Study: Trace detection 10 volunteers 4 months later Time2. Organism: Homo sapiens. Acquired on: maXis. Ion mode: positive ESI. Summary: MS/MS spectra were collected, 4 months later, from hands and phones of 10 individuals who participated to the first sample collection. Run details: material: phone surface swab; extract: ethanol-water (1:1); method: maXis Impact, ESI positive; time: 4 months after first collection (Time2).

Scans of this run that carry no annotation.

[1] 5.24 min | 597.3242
+++ (above 30% of base peak): 311.1280; 595.3326; 597.3207 | ++ (10-30%): 142.9377; 184.1122; 310.2359; 312.1298; 313.1259; 351.1891; 409.2216; 448.2585; 451.2383 | + (below 10%): 119.0479; 125.0921; 153.0935; 173.0524; 173.1021; 177.0573; 177.1024; 207.0503; 218.0430; 245.1347; 262.0950; 268.2640; 289.1523; 310.6705; 329.1270; 391.2130; 397.2747; 466.2893; 513.7715; 525.1976; 537.0813; 541.2357; 584.5687; 594.8384

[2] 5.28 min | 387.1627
+++ (above 30% of base peak): 133.1001; 136.9216; 154.9323; 254.2437; 305.1088; 323.1269; 341.1317; 364.1491; 377.1655 | ++ (10-30%): 85.1027; 99.0787; 106.0699; 115.0881; 190.9522; 191.1652; 217.0831; 219.0993; 219.1641; 240.2024; 249.0923; 252.1579; 261.1679; 272.8386; 277.1752; 290.8452; 307.1489; 315.3023; 324.1433; 326.1386; 342.1346; 343.1316; 357.1555; 359.1437; 363.2025; 366.3005; 385.2800

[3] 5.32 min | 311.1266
+++ (above 30% of base peak): 268.2629; 311.1255 | ++ (10-30%): 142.9401 | + (below 10%): 95.0858; 108.0923; 125.0588; 125.1367; 139.0762; 141.8382; 143.9340; 155.1120; 157.0937; 160.9409; 179.1103; 183.0363; 183.1009; 183.2221; 184.0609; 187.1490; 211.0875; 211.2003; 229.0880; 251.2044; 267.7540; 267.8615; 269.2475; 277.2249; 278.3029; 287.0694; 294.1908; 295.2239; 309.2130; 309.2795

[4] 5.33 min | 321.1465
+++ (above 30% of base peak): 136.9253; 227.0585; 319.1836; 321.1479 | ++ (10-30%): 105.0679; 106.0740; 111.0085; 127.0339; 135.0779; 155.0302; 155.9583; 157.0937; 171.1078; 172.1059; 177.0573; 183.1790; 193.0429; 203.0662; 228.0710; 245.0849; 252.0157; 263.0783; 263.1529; 267.1388; 268.1579; 274.2243; 279.0770; 283.0976; 285.0834; 290.1088; 305.1083; 305.1842; 319.2388; 319.3094 | + (below 10%): 171.1907; 311.7168

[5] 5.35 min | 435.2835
+++ (above 30% of base peak): 435.2853 | ++ (10-30%): 93.0709; 121.0360; 123.1145; 135.0802; 136.9160; 138.1320; 139.0487; 141.1280; 145.1040; 150.1257; 161.0925; 183.1413; 183.9691; 190.9499; 198.0831; 207.1677; 222.9724; 227.1703; 245.1098; 259.0271; 270.2543; 276.1840; 282.0137; 286.1766; 293.0995; 306.1201; 328.1183; 341.1255; 366.2050; 371.2264; 399.2088; 417.2746; 418.2791; 419.2853; 433.2383

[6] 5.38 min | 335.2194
+++ (above 30% of base peak): 335.2203 | ++ (10-30%): 106.0720; 117.1059; 161.0571; 164.0844; 178.1633; 205.0876; 209.1460; 210.0479; 211.1569; 215.1638; 240.2363; 243.1632; 253.1638; 258.1822; 261.2226; 270.1234; 279.2299; 301.2094; 310.0710; 315.1980; 327.1493; 333.1483; 333.2115; 333.7043 | + (below 10%): 109.0732; 259.0911; 289.1503; 292.3095; 317.1868

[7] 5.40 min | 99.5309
+++ (above 30% of base peak): 82.0137; 82.9971; 88.0216; 88.9982; 97.0330

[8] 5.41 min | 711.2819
+++ (above 30% of base peak): 711.2831 | + (below 10%): 124.0791; 142.0919; 155.1491; 173.0837; 177.1136; 243.1321; 243.1569; 275.0751; 297.0822; 297.8133; 341.1233; 361.1396; 367.1329; 393.1449; 394.1470; 401.8414; 445.1836; 483.2744; 513.1878; 529.5529; 539.2078; 565.2192; 567.5783; 569.2485; 569.3767; 593.8340; 617.7168; 649.2847; 659.3819; 661.2025; 685.8849; 700.1667; 707.4581; 709.4401; 709.7520

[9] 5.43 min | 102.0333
+++ (above 30% of base peak): 79.0177; 88.0218; 97.0276 | ++ (10-30%): 75.0110; 80.0163; 86.0029; 91.0280; 100.0312; 102.0342 | + (below 10%): 84.0776; 88.1030; 89.9979

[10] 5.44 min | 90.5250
+++ (above 30% of base peak): 79.0170; 88.0234 | ++ (10-30%): 83.9846

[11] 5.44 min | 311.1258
+++ (above 30% of base peak): 142.9411; 268.2625; 311.1269 | ++ (10-30%): 131.0831; 137.0604; 137.0954; 151.0736; 155.1070; 159.1182; 169.1190; 216.1165; 225.1351; 233.2243; 275.1973; 292.2057; 294.2283; 309.1220; 309.2092 | + (below 10%): 109.1002; 161.0975; 165.0494; 175.1110; 179.1529; 192.0873; 210.1344; 211.1367; 228.2754; 235.2070; 243.0142; 246.1391; 261.8018; 293.1914; 293.2153; 294.2863; 295.1131; 309.1500

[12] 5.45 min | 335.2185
+++ (above 30% of base peak): 335.2188 | ++ (10-30%): 87.0841; 121.0957; 129.0540; 143.0234; 205.0961; 227.1042; 228.1071; 243.1166; 264.1158; 283.0473; 284.1265; 292.1054; 308.1815; 314.6707; 315.1555; 331.1679; 333.2173 | + (below 10%): 85.1137; 97.0938; 135.0709; 193.0843; 225.1291; 253.1195; 259.1167; 262.2238; 269.1757; 281.0953; 293.1972; 301.2267; 315.2969; 319.2281; 328.1363

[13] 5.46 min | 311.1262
+++ (above 30% of base peak): 142.9404; 268.2623; 311.1279 | ++ (10-30%): 111.1133; 135.1176; 155.1057; 165.1236; 195.1445; 215.0820; 225.1470; 231.2045; 240.8659; 247.0986; 268.3013; 269.1398; 273.1608; 277.2149; 289.2687; 293.2119; 299.1578; 309.1214; 309.2480 | + (below 10%): 95.0805; 141.1233; 179.1396; 193.1175; 227.1222; 252.2021; 253.1290; 268.1709; 293.2494; 296.0404; 301.1783; 306.3360; 307.1133; 309.1344

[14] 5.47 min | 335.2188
+++ (above 30% of base peak): 101.0595; 109.1023; 127.1125; 214.9507; 275.2534; 290.2274; 319.2353; 328.1832; 335.2204 | ++ (10-30%): 147.0595; 213.1600; 273.0786; 277.1917; 291.1198; 291.2319; 318.2155; 321.2296; 331.7803; 333.1922 | + (below 10%): 314.1530; 331.2150

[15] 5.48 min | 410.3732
+++ (above 30% of base peak): 410.3752 | ++ (10-30%): 161.1329; 280.2351; 303.3130; 348.3263; 366.1706; 367.3810; 376.3197 | + (below 10%): 97.1036; 114.0904; 123.0779; 149.1357; 151.1480; 177.1156; 190.1174; 196.1658; 202.1653; 209.0741; 215.1958; 222.1262; 223.1328; 238.2261; 260.2520; 333.2355; 339.3406; 352.2795; 353.0152; 357.1742; 358.3091; 377.3244; 385.1666; 388.2231; 394.2103; 394.2498; 400.2074; 408.2288

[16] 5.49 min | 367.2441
+++ (above 30% of base peak): 325.1432; 367.2448 | ++ (10-30%): 123.0769; 142.9377; 149.0938; 151.1176; 165.1312; 166.0711; 166.1019; 181.1617; 193.1203; 193.1590; 199.1011; 209.0510; 209.1086; 233.0601; 235.1979; 239.0839; 241.1223; 249.1095; 265.1874; 301.1817; 307.1970; 311.1187; 319.2388; 321.1226; 327.1096; 327.1456; 331.2150; 339.2239; 342.1368; 344.1940; 349.3528; 351.1107; 355.1798; 365.2339

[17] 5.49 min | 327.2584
+++ (above 30% of base peak): 226.2166; 327.2631 | ++ (10-30%): 93.0730; 99.0766; 109.1043; 113.1004; 128.0666; 142.9377; 146.1174; 147.1174; 151.0785; 151.1470; 155.0500; 174.9846; 183.0443; 217.1593; 217.1984; 218.2128; 227.2148; 235.2042; 238.0941; 260.1493; 263.0774; 265.2620; 268.2656; 274.1583; 285.2615; 286.2775; 287.1199; 293.2085; 305.1494; 309.2490; 309.2759; 317.1903; 319.1605; 325.1392

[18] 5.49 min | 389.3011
+++ (above 30% of base peak): 254.2464 | ++ (10-30%): 136.9202; 255.2576; 389.2979 | + (below 10%): 115.0859; 116.0723; 125.1077; 140.0566; 152.1003; 169.0932; 180.0944; 190.9526; 200.1189; 213.1483; 230.8324; 245.1316; 253.2303; 253.9941; 255.1160; 265.1291; 269.1854; 272.8352; 298.2668; 299.2851; 323.1212; 333.0393; 341.1311; 342.1295; 345.3618; 368.0848; 380.1950; 384.1595; 387.1885; 387.2389; 387.2795; 387.3256

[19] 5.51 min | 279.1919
+++ (above 30% of base peak): 279.1941 | ++ (10-30%): 84.9593; 93.0710; 95.0882; 97.0663; 105.0719; 111.0860; 122.0985; 163.0305; 167.0728; 177.1618; 178.0623; 181.0518; 193.1534; 203.0150; 203.1454; 217.1680; 233.9450; 238.1031; 238.1246; 244.1012; 258.1276; 261.1858; 262.1832; 268.1968 | + (below 10%): 111.1196; 137.1349; 166.9519; 171.0266; 180.8858; 197.9009; 219.2229; 246.0453; 246.1296; 262.1141; 263.0881

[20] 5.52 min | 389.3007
+++ (above 30% of base peak): 254.2462 | ++ (10-30%): 255.2498; 371.1916; 389.2982 | + (below 10%): 89.0582; 117.0908; 125.0943; 127.1079; 155.0647; 160.0886; 165.0876; 172.9397; 177.9402; 179.9769; 191.1203; 199.1627; 201.1516; 203.1057; 251.0717; 255.2781; 279.7088; 283.1844; 284.1465; 305.1075; 312.6624; 325.1184; 328.2623; 337.6640; 344.2861; 366.2123; 371.2452; 381.2510; 381.7486; 387.2699; 387.3032; 387.7524

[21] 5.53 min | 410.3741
+++ (above 30% of base peak): 410.3742 | ++ (10-30%): 376.3198; 377.3172 | + (below 10%): 101.0535; 105.0169; 109.0985; 122.0985; 125.0987; 135.1144; 143.1256; 182.1191; 205.1958; 222.1824; 236.1978; 238.2322; 262.1593; 266.2611; 289.0960; 307.2875; 309.1953; 310.2460; 338.3374; 339.3425; 348.3238; 349.1258; 350.3391; 351.3456; 359.1854; 359.3125; 367.1574; 367.3691; 368.3712; 388.2229; 393.3492; 408.2437; 408.2804

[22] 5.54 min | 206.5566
+++ (above 30% of base peak): 84.9586; 105.0329; 106.0361; 116.9982; 119.0804; 123.0107; 125.9849; 133.9583; 137.0557; 143.1233; 143.9936; 147.1126; 155.1044; 160.9921; 165.1465; 178.9985; 185.1071; 191.1395; 195.0444; 196.0518; 204.0526

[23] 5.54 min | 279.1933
+++ (above 30% of base peak): 279.1929 | ++ (10-30%): 95.0844; 97.1036; 102.1005; 115.0752; 121.1065; 141.0924; 144.9241; 149.0330; 163.1093; 174.8950; 176.0814; 186.9992; 189.1116; 200.0907; 205.1216; 208.0938; 215.0615; 215.1345; 219.1286; 227.0621; 245.2250; 261.1898; 263.1817; 275.1476; 277.1816 | + (below 10%): 123.0747

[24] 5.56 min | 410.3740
+++ (above 30% of base peak): 376.3222; 410.3723 | ++ (10-30%): 109.1002; 177.1129; 333.3097; 337.2839; 338.3394; 341.2980; 348.3255; 377.3212 | + (below 10%): 81.0666; 85.0825; 89.0611; 121.0978; 161.1354; 170.2208; 181.1617; 207.0617; 209.0769; 222.1914; 230.1676; 245.0724; 280.1551; 280.2351; 283.1745; 289.2518; 313.2893; 323.2266; 325.1759; 331.3091; 339.1982; 339.3595; 350.3353; 369.1432; 380.2260; 407.7434

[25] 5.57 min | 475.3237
+++ (above 30% of base peak): 475.3224 | + (below 10%): 95.0883; 99.0469; 120.0794; 143.0852; 169.1138; 193.1009; 217.1218; 222.9812; 272.0435; 277.1287; 282.1273; 283.1511; 300.1642; 307.2772; 315.1166; 351.1346; 353.0974; 353.1228; 369.1351; 374.2232; 375.2055; 379.1944; 384.2141; 390.3828; 398.2946; 401.1436; 405.1607; 406.1676; 410.1755; 428.1735; 446.1804; 451.1943; 458.3471; 472.3034; 473.7483

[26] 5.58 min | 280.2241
+++ (above 30% of base peak): 280.2250 | + (below 10%): 190.1725; 217.1595; 220.1819; 222.0107; 222.1886; 231.1199; 234.1919; 235.2347; 237.9929; 240.0914; 247.1394; 261.1487; 262.1531; 263.2370

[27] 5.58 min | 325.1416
+++ (above 30% of base peak): 142.9366; 325.1417 | ++ (10-30%): 95.0495; 95.0884; 108.0882; 109.0982; 125.1301; 137.0908; 144.9363; 145.0513; 169.0519; 195.1085; 196.0966; 227.1794; 233.2183; 235.2058; 249.1176; 265.2622; 267.2724; 268.2656; 269.1399; 274.1420; 282.1643; 285.1105; 285.2831; 286.2805; 287.2045; 295.1783; 301.0818; 306.1238; 309.1712 | + (below 10%): 234.1188

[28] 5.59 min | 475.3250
+++ (above 30% of base peak): 369.1388; 387.1493; 405.1629; 475.3234 | ++ (10-30%): 99.0454; 101.0696; 117.0931; 157.1063; 190.0984; 200.1050; 240.9821; 253.1513; 275.0786; 304.0555; 312.0649; 351.1292; 352.1393; 360.1407; 370.1428; 389.1594; 393.1523; 400.2356; 406.1590; 408.1699; 409.8321; 409.8925; 423.1726; 428.1747; 429.1795; 443.7658; 447.1945; 448.1872; 450.2287; 459.2939; 466.2509; 473.3641

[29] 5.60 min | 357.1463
+++ (above 30% of base peak): 357.1455 | ++ (10-30%): 142.9411; 355.1446 | + (below 10%): 149.0647; 155.0996; 170.1274; 175.1479; 179.8676; 201.0435; 211.1252; 229.1845; 254.2543; 255.2136; 259.2087; 263.2045; 273.1444; 283.3053; 286.1698; 292.2279; 294.2693; 304.3469; 312.2827; 313.1732; 314.1887; 315.1521; 315.1830; 320.2281; 332.1979; 333.1866; 337.1744; 338.1508; 339.3230; 355.1747; 355.2249; 355.2549

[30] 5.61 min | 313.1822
+++ (above 30% of base peak): 149.0573; 151.1152; 203.1286; 293.2119; 295.2201; 313.1785 | ++ (10-30%): 85.1046; 91.0554; 99.0806; 107.0870; 108.0509; 113.1280; 117.0693; 125.0966; 159.0052; 176.0023; 177.0176; 185.0287; 185.1343; 189.1035; 225.0455; 227.0726; 234.1522; 246.1423; 251.2107; 263.1367; 268.2740; 270.0875; 270.1365; 276.2714; 278.2130; 279.2233; 281.0487; 294.2126; 295.1645; 297.2298

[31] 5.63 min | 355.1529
+++ (above 30% of base peak): 355.1529 | ++ (10-30%): 142.9366; 313.1817; 331.1937 | + (below 10%): 95.0844; 105.0332; 105.0719; 159.0051; 160.1289; 161.1328; 163.1195; 164.1480; 172.9423; 199.1515; 243.2158; 261.2135; 274.1581; 275.2137; 277.1783; 294.2145; 312.1897; 313.2371; 314.9152; 315.1881; 315.9190; 316.1733; 327.2174; 332.1944; 338.2238; 339.9205; 346.0980; 346.1942; 349.2224; 353.0711; 353.1780; 353.2432

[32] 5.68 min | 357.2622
+++ (above 30% of base peak): 357.2612 | + (below 10%): 82.0245; 91.0526; 102.0603; 109.0939; 116.0679; 134.1057; 135.1125; 137.0231; 142.9417; 150.1332; 169.0853; 169.1552; 184.1066; 185.1342; 187.0323; 214.1635; 220.1048; 231.0561; 231.1407; 255.2388; 258.2773; 259.2864; 268.0730; 277.1916; 283.1778; 286.1427; 314.1906; 322.3183; 332.2007; 333.1881; 341.3126; 344.1311; 350.1752; 355.1492

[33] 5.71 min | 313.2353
+++ (above 30% of base peak): 313.2347 | + (below 10%): 85.0972; 91.0586; 95.0883; 103.0499; 123.0780; 127.1416; 139.0762; 143.0019; 145.0991; 149.1302; 159.0102; 171.1021; 179.0011; 213.0670; 213.0960; 214.8340; 217.1153; 229.0910; 231.2074; 237.1522; 248.2229; 266.2839; 267.2851; 268.2328; 268.2600; 269.2768; 269.3029; 272.1453; 273.1541; 279.2398; 281.1286; 295.1737; 296.2884; 297.3052; 311.1601

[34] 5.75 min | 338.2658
+++ (above 30% of base peak): 338.2686 | ++ (10-30%): 103.0499; 111.0441; 125.0809; 142.9376; 159.1206; 200.9954; 218.7546; 223.1327; 230.2159; 231.1983; 239.1177; 252.1451; 259.1358; 259.2800; 277.2479; 279.1400; 294.3033; 295.1472; 295.2326; 321.2544; 322.2682; 325.2297; 328.9117; 335.7833; 336.2810; 336.3232 | + (below 10%): 299.7844; 316.1419; 333.7841; 336.1809

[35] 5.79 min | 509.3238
+++ (above 30% of base peak): 509.3232 | + (below 10%): 83.0878; 89.0592; 98.0590; 101.0598; 124.0880; 132.0945; 133.0796; 134.1104; 143.0757; 157.1161; 166.0891; 173.0773; 177.1172; 188.1058; 189.1116; 225.9300; 245.1471; 255.0545; 259.2480; 273.2474; 357.1629; 357.1953; 361.1684; 371.1687; 401.1515; 431.1780; 439.2658; 446.1709; 469.7248; 471.3524; 476.2894; 491.5301; 500.2874; 501.3162; 507.3017

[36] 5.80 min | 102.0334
+++ (above 30% of base peak): 79.0174; 88.0233; 97.0294 | ++ (10-30%): 82.0173; 87.9835; 89.0263; 91.0230; 100.0307 | + (below 10%): 80.0128; 81.9777; 92.1250; 93.9563; 94.9699

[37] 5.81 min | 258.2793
+++ (above 30% of base peak): 258.2789 | ++ (10-30%): 219.1543 | + (below 10%): 153.0269; 218.0869; 218.1222; 218.8989; 219.0874; 228.1672; 240.2686; 243.0327; 249.1236; 256.2959

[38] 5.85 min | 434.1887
+++ (above 30% of base peak): 225.1500; 243.1597; 287.1880; 313.2031; 331.2119; 393.1640; 394.1609; 411.1724; 432.2675 | ++ (10-30%): 181.2178; 211.9789; 225.1917; 241.1513; 253.1573; 253.9527; 261.1819; 269.2082; 283.6904; 297.2315; 305.1976; 309.1988; 324.9174; 329.1986; 333.2280; 349.2352; 367.9396; 369.1545; 389.1606; 393.2185; 396.1566; 397.8577; 407.2009; 412.1776; 413.1541; 429.1985; 432.2309

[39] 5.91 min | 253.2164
+++ (above 30% of base peak): 83.0844; 85.1005; 91.0524; 95.0835; 97.1004; 99.0814; 119.0817; 123.0783; 123.1163; 129.0916; 133.1023; 139.1512; 147.1150; 151.1151; 155.1069; 167.1165; 177.1658; 179.1475; 183.1386; 193.1534; 193.1780; 193.2115; 197.1604; 217.1951; 218.1957; 235.2107; 236.2152 | ++ (10-30%): 135.1196; 137.1329; 139.1090; 157.1235; 166.1275; 170.1324; 183.0819; 189.0432; 191.1790

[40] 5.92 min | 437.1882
+++ (above 30% of base peak): 269.1779; 437.1884 | ++ (10-30%): 90.0640; 95.0805; 115.0730; 121.1022; 133.0936; 153.0909; 187.1299; 210.1833; 211.1336; 223.1343; 225.1588; 226.1584; 249.0073; 261.1707; 267.1549; 283.1712; 287.1956; 297.1868; 319.7615; 331.2196; 332.2188; 341.2608; 342.2692; 347.1317; 355.1346; 355.2199; 355.6786; 358.2242; 367.7029; 371.1592; 414.2065; 421.2194; 423.3305; 435.2615
